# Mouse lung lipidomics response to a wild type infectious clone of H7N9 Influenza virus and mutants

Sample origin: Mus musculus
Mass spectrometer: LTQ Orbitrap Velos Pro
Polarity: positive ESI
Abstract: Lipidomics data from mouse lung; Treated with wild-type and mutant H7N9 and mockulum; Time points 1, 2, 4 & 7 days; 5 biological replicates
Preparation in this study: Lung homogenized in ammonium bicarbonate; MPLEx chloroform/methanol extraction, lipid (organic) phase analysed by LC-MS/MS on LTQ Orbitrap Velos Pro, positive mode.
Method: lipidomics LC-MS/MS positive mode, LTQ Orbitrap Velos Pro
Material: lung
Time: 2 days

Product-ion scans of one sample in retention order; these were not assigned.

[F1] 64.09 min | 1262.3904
peaks <- data.frame(x = c(429.0370, 503.1360, 355.0391, 340.9709, 1199.1818, 281.0341, 1185.2836, 371.1569, 1199.9948, 1169.3470, 947.1893, 682.3210, 265.0312, 977.3724),
  I = c(100, 85, 78, 41, 38, 36, 31, 18, 12, 11, 9, 9, 9, 7))

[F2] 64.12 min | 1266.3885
peaks <- data.frame(x = c(1189.3368, 1248.2747, 431.0990, 355.1409, 1202.4175, 429.1295, 357.0971, 429.9863, 281.0058, 504.1176, 342.9911, 1163.9905, 1203.4750, 1188.2505),
  I = c(100, 69, 61, 55, 51, 47, 45, 43, 37, 36, 35, 34, 32, 32))

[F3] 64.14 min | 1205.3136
peaks <- data.frame(x = c(355.1509, 341.0301, 371.1922, 356.1227, 357.0126, 267.1098, 343.0330, 429.1613, 447.1339, 431.2744, 579.4541, 1088.1608, 264.9247, 429.9533),
  I = c(100, 88, 69, 54, 50, 40, 38, 34, 31, 30, 30, 29, 29, 29))

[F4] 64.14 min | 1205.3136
peaks <- data.frame(x = c(371.1359, 430.2361, 356.1208, 445.1812, 446.2426, 913.7455, 341.0055, 816.3992, 429.1317, 788.6461, 757.8070, 355.1678, 912.7595, 1187.0862),
  I = c(100, 93, 89, 87, 78, 51, 45, 42, 41, 40, 37, 36, 36, 35))

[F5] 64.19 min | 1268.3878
peaks <- data.frame(x = c(1190.4926, 357.1523, 432.1539, 1191.4841, 430.1444, 356.1316, 429.0152, 506.0705, 505.0189, 1205.1483, 1208.2052, 507.1173, 1013.6053, 1249.9340),
  I = c(100, 88, 77, 62, 58, 55, 50, 46, 37, 36, 32, 30, 30, 29))

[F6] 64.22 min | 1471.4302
peaks <- data.frame(x = c(873.4873, 849.6321, 1415.8716, 601.5242, 1454.4635, 599.6039, 899.5316, 573.6274, 1192.1621, 897.4849, 1455.5382, 856.8608, 847.6968, 575.7288),
  I = c(100, 36, 23, 16, 16, 13, 12, 11, 10, 8, 8, 7, 7, 7))

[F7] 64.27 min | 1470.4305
peaks <- data.frame(x = c(1407.3712, 1451.9274, 503.0490, 1438.3148, 871.6289, 853.2922, 895.5667, 897.6499, 877.7938, 869.5668, 1125.1074, 429.1119, 847.4666, 873.6035),
  I = c(100, 65, 51, 45, 40, 32, 28, 27, 26, 22, 21, 19, 18, 14))

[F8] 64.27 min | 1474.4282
peaks <- data.frame(x = c(873.6232, 875.5645, 599.7195, 601.8750, 600.7806, 577.7211, 981.3169, 330.0304, 874.5557, 1417.7700, 602.6108, 341.0054),
  I = c(100, 67, 51, 30, 15, 13, 11, 10, 9, 9, 8, 6))

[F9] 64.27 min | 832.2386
peaks <- data.frame(x = c(355.0701, 299.0621, 221.0845, 281.0515, 149.0450, 285.0099, 359.0289, 415.0371, 239.0950, 225.0430, 341.0183, 344.9767, 400.9852, 167.0555),
  I = c(100, 45, 42, 36, 33, 26, 25, 22, 20, 19, 18, 10, 9, 7))

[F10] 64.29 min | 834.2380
peaks <- data.frame(x = c(355.0697, 357.0675, 221.0842, 149.0448, 356.0704, 299.0617, 281.0512, 285.0097, 225.0428, 239.0948, 359.0286, 301.0586, 300.0621, 417.0345),
  I = c(100, 70, 62, 56, 54, 52, 44, 32, 27, 24, 23, 22, 20, 19))

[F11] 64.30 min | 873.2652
peaks <- data.frame(x = c(813.6881, 829.6417, 814.6962, 854.9963, 599.6683, 855.8319, 731.6582, 590.3158, 184.1073, 732.7205, 622.3099, 745.7024, 587.9056, 838.7373),
  I = c(100, 32, 28, 27, 27, 24, 21, 20, 20, 19, 17, 13, 13, 13))

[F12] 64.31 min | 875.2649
peaks <- data.frame(x = c(733.7593, 734.7032, 831.6582, 832.6954, 815.6830, 601.5986, 751.7819, 690.6523, 752.7504, 836.8057, 184.0447, 712.7550, 817.4873),
  I = c(100, 66, 52, 46, 15, 12, 10, 9, 7, 7, 6, 6, 4))

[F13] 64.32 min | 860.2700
peaks <- data.frame(x = c(801.5737, 355.0909, 674.6328, 675.6814, 772.5186, 842.7131, 800.5859, 503.0657, 741.2549, 577.0950, 841.8604, 773.5831, 651.2877, 816.7950),
  I = c(100, 63, 53, 43, 34, 27, 25, 24, 23, 22, 20, 17, 16, 14))

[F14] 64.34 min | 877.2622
peaks <- data.frame(x = c(736.7211, 735.8324, 372.0949, 859.7383, 833.7103, 446.0758, 429.1519, 184.1396, 817.8394, 733.7632, 834.7238, 237.3008, 818.8654, 386.1141),
  I = c(100, 91, 41, 37, 36, 20, 19, 18, 16, 15, 15, 14, 13, 11))

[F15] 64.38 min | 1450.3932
peaks <- data.frame(x = c(1297.2725, 834.2430, 1244.3396, 482.7208, 257.2115, 742.2285, 1264.9633, 322.1155, 1116.0221, 378.8955, 1263.3093, 1263.1558, 500.3846, 713.5057),
  I = c(100, 42, 22, 19, 19, 18, 18, 18, 17, 17, 17, 17, 16, 16))

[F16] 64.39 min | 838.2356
peaks <- data.frame(x = c(654.6129, 357.0678, 358.0681, 359.0646, 146.9818, 149.0449, 778.6077, 301.0590, 151.0416, 184.0733, 223.0808, 283.0485, 356.0710, 221.0842),
  I = c(100, 70, 53, 51, 44, 42, 40, 37, 29, 28, 27, 27, 26, 26))

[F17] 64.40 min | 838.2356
peaks <- data.frame(x = c(778.6426, 357.0444, 779.6173, 359.0515, 358.0406, 356.0553, 838.2241, 355.0169, 283.0104, 360.0466, 507.0888, 821.1971, 431.0779, 281.0276),
  I = c(100, 81, 68, 59, 58, 34, 26, 25, 19, 18, 15, 11, 10, 10))

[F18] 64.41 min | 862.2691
peaks <- data.frame(x = c(805.6907, 804.7606, 681.7245, 846.5912, 431.1220, 678.7030, 356.1517, 446.4596, 776.6831, 656.7684, 847.7141, 806.7874, 415.0361),
  I = c(100, 31, 21, 10, 9, 8, 6, 5, 4, 4, 4, 4, 4))

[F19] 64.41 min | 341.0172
peaks <- data.frame(x = c(325.0138, 285.2352, 325.9965, 267.3209, 109.0415, 97.0972, 281.3112, 123.1529, 137.0152, 323.2828, 111.1279, 249.2883, 81.0996, 305.2111),
  I = c(100, 95, 58, 50, 28, 24, 19, 18, 18, 18, 17, 13, 13, 11))

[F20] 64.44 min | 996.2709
peaks <- data.frame(x = c(237.0079, 311.0282, 355.0233, 371.0750, 445.1022, 429.1242, 607.1109, 681.2604, 340.9535, 281.0616, 459.1322, 385.0680, 503.1332, 533.0424),
  I = c(100, 18, 16, 13, 9, 9, 7, 7, 7, 7, 7, 6, 6, 5))

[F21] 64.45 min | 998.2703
peaks <- data.frame(x = c(237.0792, 238.0799, 239.0758, 311.0984, 223.0644),
  I = c(100, 23, 16, 4, 4))

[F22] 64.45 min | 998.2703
peaks <- data.frame(x = c(237.0100, 239.0736, 237.9769, 311.1826, 354.9564, 429.1078, 312.2299, 371.0535, 461.1963, 357.0513, 206.9962, 313.1141, 533.1680, 386.1190),
  I = c(100, 23, 19, 10, 10, 9, 9, 8, 7, 6, 6, 5, 5, 5))

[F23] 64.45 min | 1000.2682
peaks <- data.frame(x = c(237.0791, 238.0798, 239.0757, 834.2439, 240.0758),
  I = c(100, 42, 34, 5, 5))

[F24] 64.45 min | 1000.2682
peaks <- data.frame(x = c(237.0301, 238.0295, 239.0534, 311.1003, 357.0488, 239.9904, 373.0760, 312.1003, 431.1807, 982.0146, 838.7507, 355.0142, 968.3236, 505.1821),
  I = c(100, 55, 42, 13, 13, 12, 8, 8, 8, 8, 7, 7, 7, 7))

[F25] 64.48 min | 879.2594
peaks <- data.frame(x = c(737.7094, 738.6971, 830.2554, 819.7788, 861.7812, 860.8424, 820.7812, 870.8589, 599.5398, 835.8424, 597.6389, 238.0451, 607.1334, 791.4172),
  I = c(100, 81, 30, 23, 20, 14, 10, 10, 8, 8, 8, 8, 7, 6))

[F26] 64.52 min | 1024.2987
peaks <- data.frame(x = c(1006.9684, 1007.8768, 964.5455, 948.2830, 371.1795, 995.4904, 938.0101, 637.6991, 390.2197, 415.3233, 460.1699, 980.8113, 840.1570, 796.5734),
  I = c(100, 87, 49, 40, 33, 26, 25, 25, 23, 21, 21, 21, 19, 19))

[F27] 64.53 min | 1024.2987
peaks <- data.frame(x = c(1006.0175, 1007.1089, 947.4166, 237.0944, 862.8020, 741.4843, 962.1404, 949.9752, 417.3589, 964.2002, 989.1611, 836.4900, 965.8719, 375.2668),
  I = c(100, 80, 52, 33, 29, 25, 23, 21, 21, 19, 19, 18, 18, 17))

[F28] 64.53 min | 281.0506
peaks <- data.frame(x = c(281.0514, 265.0199, 266.9991),
  I = c(100, 24, 7))

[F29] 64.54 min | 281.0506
peaks <- data.frame(x = c(263.2235, 221.1382, 193.1894, 264.2986, 235.2434, 205.0708, 123.1192, 223.2519, 207.1221, 149.1216, 210.2391, 167.2095, 127.1276, 265.0562),
  I = c(100, 15, 12, 11, 11, 9, 8, 8, 7, 6, 6, 5, 5, 5))

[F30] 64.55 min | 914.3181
peaks <- data.frame(x = c(855.6061, 895.7633, 854.6913, 896.7731, 731.7003, 853.9742, 856.5686, 616.3988, 851.7361),
  I = c(100, 37, 23, 22, 19, 16, 6, 5, 5))
